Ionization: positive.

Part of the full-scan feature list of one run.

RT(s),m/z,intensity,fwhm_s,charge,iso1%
77,245.109,1.6e1,4,-,-
77,396.032,5.2e1,9,-,-
77,127.035,3.9e1,7,-,-
78,275.991,5.9e1,6,-,-
78,495.010,3.3e1,5,-,-
78,174.071,3.2e1,2,-,-
79,128.950,1.8e1,6,-,-
79,152.054,4.6e1,3,-,-
80,136.058,7.1e1,3,-,-
80,217.129,5.5e1,3,-,-
80,386.015,4.4e1,4,-,-
80,161.088,7.0e1,3,-,-
80,124.039,4.5e1,3,-,-
80,137.051,1.4e1,4,-,-
81,141.955,3.2e1,12,-,-
81,138.999,3.2e1,7,-,-
81,157.014,2.4e1,5,-,-
81,134.045,1.4e1,4,-,-
82,113.964,1.7e1,6,-,-
82,263.012,6.6e1,7,-,-
82,588.040,1.4e1,4,-,-
83,383.079,3.6e1,3,-,-
83,247.040,1.6e1,3,-,-
83,189.035,2.1e1,11,-,-
84,115.036,2.2e1,14,-,-
85,269.968,1.4e1,4,-,-
85,104.105,4.9e1,14,-,-
85,130.963,1.9e1,5,-,-
85,152.053,1.9e1,4,-,-
87,141.958,2.6e1,11,-,-
87,147.075,2.1e1,6,-,-
88,130.044,4.4e1,3,-,-
89,141.955,2.5e1,3,-,-
89,115.037,1.6e1,14,-,-
89,148.055,2.9e1,3,-,-
90,125.023,3.7e1,4,-,-
90,588.048,2.7e1,4,-,-
90,147.028,2.7e1,6,-,-
90,591.063,1.4e1,6,-,-
90,227.014,4.4e1,3,-,-
90,143.031,4.1e1,6,-,-
90,125.020,3.8e1,3,-,-
90,365.100,2.5e1,5,-,-
90,144.063,1.6e1,6,-,-
91,440.974,4.5e1,5,-,-
91,215.015,3.5e1,5,-,-
91,157.011,5.6e1,3,-,-
91,335.943,2.3e1,6,-,-
91,383.074,1.5e1,4,-,-
91,431.929,1.4e1,4,-,-
92,123.042,6.3e1,8,-,-
92,230.985,5.7e1,4,-,-
92,111.004,5.2e1,4,-,-
92,175.018,2.9e1,6,-,-
93,337.582,4.3e1,5,-,-
94,229.151,6.9e1,2,-,-
94,673.170,6.0e1,6,-,-
94,157.008,2.6e1,2,-,-
94,188.090,2.3e1,5,-,-
94,113.960,1.6e1,2,-,-
95,128.948,1.9e1,13,-,-
96,143.952,1.7e1,5,-,-
97,228.964,3.5e1,4,-,-
97,124.043,1.7e1,5,-,-
98,275.988,2.7e1,13,-,-
99,256.126,3.6e1,6,-,-
99,127.035,1.6e1,6,-,-
100,228.959,4.3e1,2,-,-
101,141.954,5.1e1,3,-,-
101,104.103,2.1e1,12,-,-
103,143.954,1.4e1,7,-,-
103,147.044,1.7e1,4,-,-
104,128.949,3.5e1,6,-,-
104,124.042,1.9e1,4,-,-
105,117.933,1.4e1,8,-,-
107,130.965,2.5e1,7,-,-
109,166.055,5.8e1,3,1,9
109,121.062,2.3e1,7,-,-
109,148.054,2.2e1,6,-,-
109,427.078,1.5e1,5,-,-
109,538.122,5.6e1,3,-,-
109,515.115,2.7e1,4,-,-
109,190.063,2.6e1,4,-,-
109,338.095,2.1e1,3,-,-
109,290.567,2.0e1,2,-,-
110,385.081,5.5e1,3,-,-
110,538.112,3.9e1,5,-,-
110,172.057,1.8e1,4,-,-
112,113.962,3.5e1,10,-,-
112,416.001,2.8e1,4,-,-
112,524.187,4.2e1,5,-,-
112,381.076,3.1e1,7,-,-
113,298.562,5.5e1,3,-,-
113,524.182,4.4e1,4,-,-
113,667.060,4.3e1,3,-,-
113,409.079,2.9e1,4,-,-
113,119.045,5.1e1,4,-,-
114,166.058,5.9e1,8,-,-
114,152.054,3.9e1,4,-,-
114,356.085,1.9e1,3,-,-
